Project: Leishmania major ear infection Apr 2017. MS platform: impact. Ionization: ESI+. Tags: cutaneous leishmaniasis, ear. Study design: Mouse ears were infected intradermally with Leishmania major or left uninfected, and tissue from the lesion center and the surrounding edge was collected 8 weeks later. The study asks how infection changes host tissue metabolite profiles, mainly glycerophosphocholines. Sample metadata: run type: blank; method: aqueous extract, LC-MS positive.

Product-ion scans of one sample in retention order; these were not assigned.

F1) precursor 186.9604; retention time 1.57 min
data = {74.957: 148, 77.013: 116, 90.955: 980, 108.964: 325, 113.967: 186, 118.949: 110, 123.951: 128, 128.943: 112, 131.980: 180, 136.957: 1000, 142.994: 96, 143.984: 206, 146.963: 180, 153.962: 100, 154.967: 371, 163.945: 132, 174.994: 96, 176.986: 265}

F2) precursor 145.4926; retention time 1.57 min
data = {84.969: 77, 85.970: 83, 95.020: 118, 99.001: 49, 103.016: 63, 104.005: 156, 108.961: 87, 110.106: 51, 117.062: 81, 121.964: 87, 125.927: 49, 127.009: 49, 133.986: 273, 134.156: 55, 135.002: 47, 136.963: 100, 142.991: 1000, 143.989: 90}

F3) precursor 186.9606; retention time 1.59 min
data = {74.960: 440, 90.954: 864, 97.003: 358, 97.974: 218, 108.965: 420, 113.974: 214, 118.949: 185, 118.973: 440, 131.979: 1000, 134.971: 214, 135.952: 198, 136.957: 996, 142.989: 300, 146.968: 210, 153.962: 362, 154.968: 375, 174.992: 218, 181.956: 391}

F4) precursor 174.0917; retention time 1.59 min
data = {78.989: 216, 84.965: 297, 86.009: 177, 88.028: 1000, 95.016: 184, 95.051: 126, 97.000: 184, 97.013: 287, 116.040: 106, 122.018: 255, 125.009: 410, 127.987: 103, 133.990: 123, 134.080: 103, 138.994: 123, 142.992: 700, 143.988: 116, 156.967: 316}

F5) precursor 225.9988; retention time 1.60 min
data = {74.962: 159, 90.953: 278, 102.972: 159, 108.964: 238, 117.944: 187, 131.980: 484, 154.965: 155, 158.025: 202, 158.997: 214, 167.919: 258, 174.989: 738, 184.972: 528, 186.969: 187, 198.961: 222, 202.951: 159, 202.982: 198, 203.940: 1000, 204.949: 163}

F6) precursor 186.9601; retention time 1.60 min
data = {74.960: 293, 90.954: 1000, 108.965: 493, 113.971: 175, 114.978: 148, 118.948: 493, 119.984: 195, 128.955: 238, 131.978: 334, 135.949: 178, 136.956: 748, 143.991: 266, 146.965: 307, 150.959: 323, 153.963: 216, 154.969: 310, 163.946: 164, 176.981: 192}

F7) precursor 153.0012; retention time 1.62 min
data = {78.020: 210, 79.032: 414, 90.956: 426, 97.014: 1000, 101.012: 235, 108.971: 198, 110.137: 222, 111.050: 309, 116.941: 327, 123.971: 198, 125.007: 543, 125.963: 364, 134.951: 389, 135.945: 327, 136.979: 241, 137.081: 247, 142.001: 253, 146.976: 198}

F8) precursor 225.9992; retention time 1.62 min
data = {74.961: 122, 116.979: 172, 132.979: 166, 136.959: 276, 154.964: 225, 158.993: 134, 167.926: 142, 174.988: 1000, 181.955: 145, 184.973: 873, 185.965: 134, 189.012: 187, 190.967: 134, 193.001: 163, 200.951: 205, 202.986: 202, 203.945: 667, 204.951: 172}

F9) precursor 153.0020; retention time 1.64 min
data = {79.006: 206, 80.057: 200, 88.961: 194, 91.030: 218, 91.061: 224, 95.015: 459, 97.014: 806, 104.023: 271, 107.003: 324, 108.964: 341, 110.066: 235, 111.050: 259, 118.919: 200, 123.021: 200, 125.011: 300, 125.969: 441, 134.948: 1000, 142.990: 212}

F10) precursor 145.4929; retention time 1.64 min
data = {79.031: 65, 81.076: 54, 84.965: 205, 86.003: 71, 86.959: 69, 90.953: 157, 95.016: 160, 97.001: 76, 103.013: 52, 104.002: 52, 117.063: 65, 122.994: 58, 124.982: 71, 133.040: 62, 133.983: 403, 135.159: 63, 142.991: 1000, 143.991: 190}

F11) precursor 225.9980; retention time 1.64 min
data = {79.063: 225, 84.966: 194, 90.956: 575, 102.975: 190, 108.965: 229, 116.977: 235, 118.948: 168, 118.985: 181, 131.978: 190, 154.968: 165, 156.978: 317, 174.988: 911, 175.989: 200, 184.973: 1000, 186.942: 165, 192.998: 321, 202.987: 159, 203.940: 518}

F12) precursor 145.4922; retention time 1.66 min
data = {84.965: 50, 95.016: 63, 97.003: 46, 104.001: 58, 133.985: 67, 142.991: 1000, 143.974: 79, 143.989: 90}

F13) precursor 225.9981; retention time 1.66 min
data = {90.953: 309, 113.969: 158, 116.978: 309, 117.984: 196, 118.948: 173, 126.973: 129, 132.965: 110, 136.959: 290, 138.966: 145, 146.961: 117, 163.948: 158, 174.989: 1000, 178.960: 129, 184.954: 158, 184.976: 347, 188.976: 132, 202.974: 120, 203.942: 413}

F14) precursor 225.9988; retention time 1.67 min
data = {90.955: 472, 108.964: 370, 116.979: 468, 117.983: 208, 131.977: 306, 136.956: 357, 141.963: 208, 153.963: 328, 156.976: 192, 157.997: 247, 159.068: 196, 168.926: 200, 174.989: 1000, 184.974: 698, 185.932: 289, 192.997: 328, 203.941: 821, 204.954: 285}

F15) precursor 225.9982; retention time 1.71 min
data = {90.952: 209, 125.964: 156, 128.954: 139, 131.979: 156, 136.956: 251, 148.967: 133, 152.958: 165, 153.964: 121, 156.980: 153, 170.963: 121, 174.989: 1000, 176.999: 124, 184.975: 844, 185.928: 133, 186.961: 145, 188.979: 130, 192.994: 171, 203.944: 381}

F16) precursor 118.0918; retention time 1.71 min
data = {94.034: 51, 94.941: 74, 94.999: 80, 95.024: 41, 97.000: 108, 98.984: 44, 104.002: 1000, 105.004: 99, 105.051: 48, 113.008: 399, 118.091: 215}

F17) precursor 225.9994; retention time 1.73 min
data = {74.959: 132, 84.966: 238, 90.954: 256, 102.974: 199, 108.961: 185, 113.971: 135, 116.976: 157, 118.948: 246, 118.970: 174, 157.980: 142, 174.989: 975, 175.971: 221, 176.984: 153, 179.953: 139, 184.972: 448, 185.931: 167, 185.973: 231, 203.941: 1000}

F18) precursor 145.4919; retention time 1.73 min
data = {84.966: 60, 86.966: 57, 93.961: 65, 95.013: 68, 97.014: 42, 99.053: 49, 102.976: 54, 104.003: 129, 121.032: 47, 125.160: 50, 133.984: 490, 136.956: 42, 142.002: 49, 142.989: 1000, 143.988: 119}

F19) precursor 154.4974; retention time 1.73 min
data = {79.002: 202, 82.036: 147, 86.005: 142, 90.954: 436, 96.046: 128, 97.016: 161, 98.066: 147, 99.011: 252, 104.000: 138, 105.010: 133, 125.010: 119, 125.967: 183, 126.058: 119, 133.981: 326, 136.082: 119, 139.036: 170, 142.990: 1000, 151.994: 156}

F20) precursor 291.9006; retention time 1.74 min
data = {84.965: 335, 102.980: 127, 157.002: 220, 158.998: 121, 161.097: 180, 173.000: 239, 174.962: 115, 184.961: 137, 190.992: 109, 202.969: 121, 234.952: 134, 246.915: 106, 261.910: 143, 263.909: 1000, 264.919: 395, 266.910: 134, 281.915: 314, 291.903: 571}

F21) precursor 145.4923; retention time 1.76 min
data = {84.967: 153, 85.972: 71, 103.010: 43, 104.001: 69, 108.964: 94, 115.013: 51, 117.009: 43, 122.025: 43, 123.007: 41, 133.985: 453, 134.160: 65, 134.985: 95, 142.989: 1000, 143.990: 190}

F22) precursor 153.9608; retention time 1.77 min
data = {79.004: 570, 81.077: 598, 90.953: 477, 95.015: 280, 95.092: 346, 97.001: 308, 104.003: 1000, 105.003: 280, 106.996: 280, 120.039: 383, 122.010: 318, 123.044: 327, 125.968: 449, 134.923: 299, 134.945: 579, 135.154: 337, 151.987: 495, 153.963: 290}

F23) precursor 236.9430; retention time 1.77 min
data = {135.050: 104, 150.979: 143, 158.996: 100, 168.935: 114, 169.935: 163, 174.987: 131, 183.915: 253, 186.940: 239, 187.934: 106, 193.002: 106, 201.926: 716, 203.941: 1000, 204.948: 875, 213.927: 343, 214.937: 100, 219.940: 131, 227.966: 108, 231.935: 182}

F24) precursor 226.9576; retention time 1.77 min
data = {84.966: 195, 90.954: 201, 105.947: 163, 118.950: 244, 125.967: 163, 131.981: 140, 133.978: 134, 136.958: 532, 153.962: 134, 154.967: 209, 158.994: 206, 163.946: 233, 174.989: 1000, 184.971: 549, 192.998: 169, 203.943: 741, 204.948: 169, 205.942: 212}

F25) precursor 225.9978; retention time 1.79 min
data = {88.960: 223, 90.953: 284, 108.965: 140, 116.979: 140, 132.976: 195, 135.001: 161, 136.960: 202, 143.965: 140, 146.968: 199, 152.970: 171, 163.943: 151, 174.990: 1000, 181.956: 144, 184.974: 277, 192.998: 267, 203.943: 435, 207.990: 202, 208.950: 161}

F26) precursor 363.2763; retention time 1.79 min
data = {84.968: 201, 137.014: 98, 149.026: 120, 153.008: 231, 155.017: 268, 157.004: 164, 158.021: 101, 171.018: 1000, 172.016: 117, 173.009: 205, 175.029: 84, 202.977: 73, 238.919: 94, 267.146: 101, 300.893: 96, 314.882: 75, 323.870: 313, 341.889: 117}

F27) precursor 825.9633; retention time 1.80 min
data = {95.016: 187, 175.995: 91, 245.940: 146, 247.936: 127, 250.918: 67, 259.955: 133, 261.911: 159, 263.904: 1000, 265.902: 267, 265.944: 73, 281.916: 154, 283.911: 84, 335.906: 93, 337.903: 190, 355.905: 76, 581.932: 73, 693.938: 66, 825.962: 182}

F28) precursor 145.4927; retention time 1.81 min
data = {78.991: 45, 84.967: 200, 90.954: 49, 91.061: 47, 95.015: 119, 97.000: 66, 97.996: 42, 104.002: 192, 118.973: 45, 122.022: 80, 133.986: 413, 142.989: 1000, 143.990: 185}

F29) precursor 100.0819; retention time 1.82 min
data = {82.072: 105, 83.056: 38, 83.077: 57, 91.953: 32, 100.081: 1000}

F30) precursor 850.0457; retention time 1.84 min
data = {92.041: 65, 95.017: 60, 151.012: 97, 155.986: 60, 175.995: 116, 185.950: 58, 245.940: 132, 246.920: 109, 254.972: 89, 266.926: 86, 299.935: 78, 320.937: 63, 510.590: 63, 543.955: 89, 675.981: 142, 807.999: 1000, 808.998: 186, 850.057: 85}

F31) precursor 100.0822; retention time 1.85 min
data = {75.055: 49, 80.988: 42, 82.072: 51, 97.016: 140, 97.035: 110, 100.082: 1000}

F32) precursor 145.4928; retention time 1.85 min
data = {77.011: 62, 84.967: 121, 86.013: 80, 90.955: 59, 91.061: 43, 96.985: 55, 97.014: 55, 104.004: 58, 118.975: 60, 128.040: 47, 129.007: 48, 133.986: 322, 134.947: 48, 134.986: 43, 137.836: 50, 138.999: 70, 142.990: 1000, 143.992: 182}

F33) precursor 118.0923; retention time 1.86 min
data = {74.987: 85, 78.998: 40, 90.954: 115, 94.997: 163, 96.000: 63, 97.001: 321, 104.003: 1000, 104.996: 93, 108.965: 63, 113.006: 58, 115.013: 140, 116.012: 63, 118.095: 53}

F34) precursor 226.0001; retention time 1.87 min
data = {84.967: 396, 90.955: 109, 97.975: 158, 100.081: 125, 128.958: 106, 136.954: 219, 146.962: 277, 158.993: 219, 163.008: 109, 170.964: 138, 173.990: 164, 174.990: 1000, 184.970: 366, 185.932: 151, 201.943: 212, 202.979: 129, 203.943: 537, 204.947: 232}

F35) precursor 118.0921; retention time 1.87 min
data = {76.017: 62, 78.992: 68, 80.003: 95, 90.015: 57, 93.961: 57, 94.999: 141, 96.914: 76, 98.986: 62, 104.002: 1000, 105.005: 86, 108.963: 54, 112.990: 59, 113.008: 130, 115.010: 76, 118.092: 187}

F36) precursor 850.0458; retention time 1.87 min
data = {104.036: 61, 135.008: 69, 212.918: 59, 232.928: 77, 234.966: 63, 245.940: 234, 248.919: 69, 256.971: 62, 317.935: 99, 319.938: 67, 359.940: 63, 359.959: 92, 503.887: 63, 655.396: 63, 675.994: 156, 807.997: 1000, 809.007: 125, 810.008: 71}

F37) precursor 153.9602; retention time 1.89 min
data = {79.002: 400, 81.079: 314, 84.087: 211, 88.958: 183, 90.956: 217, 93.082: 257, 95.018: 269, 97.012: 1000, 104.009: 332, 105.008: 217, 108.965: 428, 116.933: 194, 116.969: 189, 118.929: 200, 125.014: 394, 133.063: 171, 141.997: 200, 142.987: 194}

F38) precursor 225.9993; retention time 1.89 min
data = {84.967: 366, 90.955: 514, 108.965: 171, 118.948: 202, 131.976: 377, 132.980: 198, 146.967: 171, 153.959: 284, 154.967: 436, 156.976: 179, 174.989: 1000, 181.953: 179, 184.971: 666, 185.968: 202, 189.010: 163, 198.963: 156, 203.944: 537, 204.946: 362}

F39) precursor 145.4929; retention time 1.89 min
data = {84.968: 198, 97.033: 56, 102.979: 100, 103.999: 141, 118.949: 52, 120.981: 47, 121.972: 98, 124.948: 65, 124.980: 104, 128.954: 61, 133.987: 130, 134.095: 47, 135.007: 59, 138.997: 57, 139.882: 55, 142.989: 1000, 143.057: 47, 143.155: 59}

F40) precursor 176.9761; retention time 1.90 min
data = {84.968: 231, 88.957: 118, 90.028: 120, 90.954: 245, 95.015: 1000, 97.016: 276, 104.021: 146, 108.964: 123, 125.006: 200, 151.076: 281, 152.956: 149, 153.961: 160, 154.946: 111, 157.965: 109, 158.973: 203, 170.966: 200, 172.968: 111, 174.992: 165}

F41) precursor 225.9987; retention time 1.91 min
data = {90.954: 207, 108.964: 301, 113.968: 207, 117.986: 170, 118.951: 216, 128.956: 225, 129.990: 122, 131.981: 146, 135.950: 137, 146.966: 152, 150.920: 115, 174.987: 1000, 176.979: 182, 181.950: 158, 184.973: 617, 185.930: 207, 188.982: 170, 203.945: 456}

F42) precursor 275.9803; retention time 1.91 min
data = {84.965: 90, 149.026: 94, 170.974: 120, 185.929: 91, 186.940: 132, 201.926: 193, 203.943: 344, 204.948: 188, 213.926: 114, 219.936: 172, 234.954: 672, 235.954: 103, 236.953: 90, 248.088: 85, 252.964: 1000, 253.961: 85, 254.959: 79, 266.958: 105}

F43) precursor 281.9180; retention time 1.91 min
data = {150.034: 41, 203.941: 126, 204.950: 74, 206.935: 45, 245.890: 44, 261.908: 43, 263.908: 1000, 264.908: 148, 265.905: 135, 279.916: 56, 281.919: 464}

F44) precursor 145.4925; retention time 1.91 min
data = {82.077: 55, 84.967: 169, 90.942: 61, 93.017: 50, 95.994: 61, 97.000: 50, 100.080: 46, 104.005: 150, 119.026: 61, 123.978: 51, 124.000: 60, 127.042: 93, 128.061: 46, 129.999: 50, 133.983: 327, 142.988: 1000, 143.187: 48, 143.988: 283}

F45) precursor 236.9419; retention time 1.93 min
data = {107.053: 103, 128.018: 114, 161.017: 130, 168.932: 224, 169.939: 156, 174.991: 114, 183.916: 294, 184.975: 126, 185.931: 154, 186.940: 373, 188.934: 105, 201.927: 781, 203.942: 1000, 204.951: 1000, 205.950: 191, 213.925: 378, 219.937: 357, 231.936: 291}

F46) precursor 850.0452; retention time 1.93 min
data = {111.979: 88, 183.958: 75, 235.976: 73, 245.938: 328, 263.946: 101, 266.929: 110, 267.011: 91, 317.949: 232, 319.953: 88, 339.941: 223, 359.955: 117, 410.921: 88, 544.975: 75, 655.967: 101, 675.976: 123, 700.149: 85, 808.004: 1000, 809.000: 98}

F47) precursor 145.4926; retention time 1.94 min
data = {84.968: 156, 85.970: 55, 95.017: 134, 102.976: 44, 124.981: 86, 133.985: 386, 134.166: 45, 142.990: 1000, 143.987: 90}

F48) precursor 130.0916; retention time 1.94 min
data = {84.967: 168, 86.101: 43, 88.959: 92, 94.998: 73, 97.013: 64, 102.976: 92, 104.003: 1000, 113.006: 61, 115.009: 52, 120.985: 53}

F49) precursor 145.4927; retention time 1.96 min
data = {84.967: 229, 95.017: 47, 100.118: 48, 104.003: 132, 115.011: 44, 124.979: 65, 133.985: 245, 134.971: 44, 142.990: 1000, 143.987: 61}

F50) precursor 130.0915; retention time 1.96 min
data = {84.966: 159, 86.104: 53, 88.960: 74, 94.997: 105, 97.013: 161, 102.975: 129, 104.002: 1000, 105.000: 114, 113.008: 126, 120.987: 99}

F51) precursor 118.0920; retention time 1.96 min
data = {76.986: 115, 94.997: 150, 97.003: 162, 100.118: 59, 104.002: 1000, 104.142: 97, 108.964: 65, 113.008: 277, 115.012: 91, 118.091: 876}

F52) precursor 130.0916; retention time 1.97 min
data = {84.966: 506, 94.998: 146, 97.010: 69, 102.977: 46, 104.002: 1000, 105.002: 52, 113.008: 158, 120.987: 69}

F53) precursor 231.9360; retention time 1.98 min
data = {79.028: 155, 84.968: 155, 91.059: 118, 146.974: 118, 166.970: 131, 168.928: 142, 170.973: 126, 183.913: 310, 186.942: 396, 188.973: 107, 194.952: 241, 201.930: 318, 203.943: 824, 204.950: 1000, 213.914: 142, 216.949: 104, 219.934: 147, 220.940: 120}

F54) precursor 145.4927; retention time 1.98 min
data = {84.966: 131, 85.036: 48, 85.969: 47, 86.959: 67, 91.061: 98, 96.006: 55, 97.015: 64, 108.967: 85, 115.978: 54, 117.066: 47, 123.005: 52, 128.056: 62, 133.983: 440, 134.946: 78, 134.969: 52, 142.961: 50, 142.990: 1000, 143.987: 212}

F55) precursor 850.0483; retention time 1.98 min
data = {136.065: 54, 155.986: 63, 175.993: 75, 182.971: 73, 183.959: 56, 234.969: 75, 245.940: 194, 247.932: 64, 254.972: 53, 266.930: 69, 297.932: 51, 451.955: 124, 635.966: 55, 675.985: 144, 693.993: 91, 808.000: 1000, 808.995: 135, 850.045: 61}

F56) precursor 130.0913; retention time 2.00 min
data = {79.001: 53, 84.054: 47, 84.088: 49, 84.967: 406, 86.103: 42, 88.958: 56, 94.999: 128, 97.012: 45, 102.975: 181, 104.002: 1000, 104.999: 46, 113.007: 372, 120.987: 125}

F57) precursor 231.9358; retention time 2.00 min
data = {74.962: 152, 84.962: 172, 118.951: 162, 119.962: 188, 125.004: 178, 146.968: 162, 152.955: 197, 168.929: 172, 183.916: 178, 186.938: 793, 188.978: 333, 201.931: 188, 203.941: 434, 204.948: 1000, 205.939: 233, 213.933: 204, 219.929: 159, 227.964: 227}

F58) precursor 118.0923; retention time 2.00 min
data = {78.985: 56, 80.022: 46, 82.071: 56, 90.959: 43, 91.062: 69, 95.002: 67, 97.000: 128, 99.029: 48, 102.960: 46, 103.013: 45, 104.002: 1000, 105.982: 54, 108.965: 46, 113.007: 338, 115.011: 169, 118.091: 269}

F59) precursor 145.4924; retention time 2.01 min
data = {84.965: 92, 97.002: 62, 104.003: 95, 124.984: 51, 133.985: 235, 142.989: 1000, 143.987: 51}

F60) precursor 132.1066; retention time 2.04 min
data = {77.015: 43, 84.086: 43, 84.967: 1000, 86.103: 161, 88.997: 49, 93.026: 68, 97.011: 76, 98.020: 95, 99.963: 43, 102.978: 142, 104.003: 95, 104.999: 119, 108.020: 56, 108.963: 84, 112.041: 51, 113.008: 80, 120.986: 78, 124.982: 68}

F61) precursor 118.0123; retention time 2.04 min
data = {82.073: 60, 91.059: 44, 94.997: 268, 97.002: 155, 103.021: 50, 103.958: 42, 104.002: 1000, 104.043: 65, 105.847: 44, 105.997: 61, 112.863: 42, 113.006: 123, 114.010: 60, 115.015: 52, 116.007: 48}

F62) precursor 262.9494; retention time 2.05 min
data = {80.995: 199, 84.968: 375, 102.976: 204, 133.991: 185, 138.965: 171, 181.935: 194, 183.017: 162, 187.033: 282, 190.967: 213, 206.990: 204, 218.957: 171, 227.889: 181, 234.954: 1000, 239.884: 171, 244.942: 273, 249.073: 231, 252.968: 574, 262.947: 356}

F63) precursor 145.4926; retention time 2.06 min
data = {84.966: 68, 95.012: 52, 97.003: 49, 99.049: 62, 103.013: 40, 104.001: 62, 115.011: 56, 122.024: 52, 128.960: 49, 133.986: 351, 134.052: 42, 142.991: 1000, 143.990: 141}

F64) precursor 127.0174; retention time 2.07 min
data = {81.042: 48, 82.072: 76, 84.967: 1000, 87.002: 56, 97.014: 56, 99.009: 57, 102.977: 285, 104.002: 178, 109.033: 48, 120.986: 225, 123.022: 48}

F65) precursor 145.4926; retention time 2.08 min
data = {84.965: 112, 91.059: 47, 100.118: 40, 104.004: 63, 104.918: 44, 115.012: 51, 120.986: 40, 124.977: 129, 133.985: 321, 138.840: 43, 142.989: 1000, 143.991: 68}

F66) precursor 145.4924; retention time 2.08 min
data = {84.967: 71, 95.013: 48, 108.964: 45, 118.069: 45, 133.984: 202, 134.986: 40, 142.991: 1000, 143.987: 146}

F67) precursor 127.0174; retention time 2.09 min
data = {84.967: 1000, 102.976: 363, 104.002: 71, 118.041: 66, 120.986: 168, 123.021: 53}

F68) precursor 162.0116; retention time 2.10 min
data = {84.966: 409, 90.950: 108, 95.015: 102, 95.057: 95, 97.001: 89, 97.070: 117, 102.095: 83, 102.975: 187, 104.015: 102, 107.955: 111, 108.964: 327, 118.070: 98, 119.079: 108, 125.963: 111, 133.089: 105, 133.986: 117, 140.030: 89, 142.991: 1000}

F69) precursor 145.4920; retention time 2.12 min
data = {84.965: 75, 102.978: 80, 104.002: 95, 113.008: 41, 124.980: 44, 133.985: 286, 142.990: 1000, 143.990: 139}

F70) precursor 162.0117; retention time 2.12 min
data = {81.026: 143, 84.967: 1000, 90.957: 139, 98.980: 151, 102.977: 175, 108.965: 163, 113.009: 143, 118.949: 147, 120.987: 262, 133.983: 345, 134.008: 135, 134.072: 127, 134.110: 127, 142.989: 353, 146.069: 171, 151.073: 131, 152.018: 139, 153.957: 147}

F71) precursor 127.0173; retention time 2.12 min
data = {74.983: 49, 81.040: 45, 82.073: 78, 84.967: 1000, 89.969: 45, 97.016: 67, 102.976: 180, 104.005: 121, 105.008: 52, 113.010: 43, 120.987: 165}

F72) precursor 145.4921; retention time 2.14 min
data = {81.040: 111, 84.966: 42, 97.016: 63, 99.015: 42, 103.012: 42, 104.003: 108, 115.015: 73, 133.986: 272, 142.967: 41, 142.989: 1000, 143.987: 137}

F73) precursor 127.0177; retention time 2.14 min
data = {84.967: 1000, 102.976: 327, 104.008: 70, 105.007: 44, 107.978: 44, 120.987: 168, 123.021: 69}

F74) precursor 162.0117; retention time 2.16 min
data = {84.968: 469, 86.970: 110, 90.953: 159, 104.005: 201, 108.963: 94, 113.008: 110, 118.061: 88, 118.969: 140, 119.945: 82, 125.969: 88, 132.019: 98, 133.983: 583, 136.957: 85, 138.998: 107, 142.989: 1000, 143.941: 101, 148.965: 82, 152.978: 94}
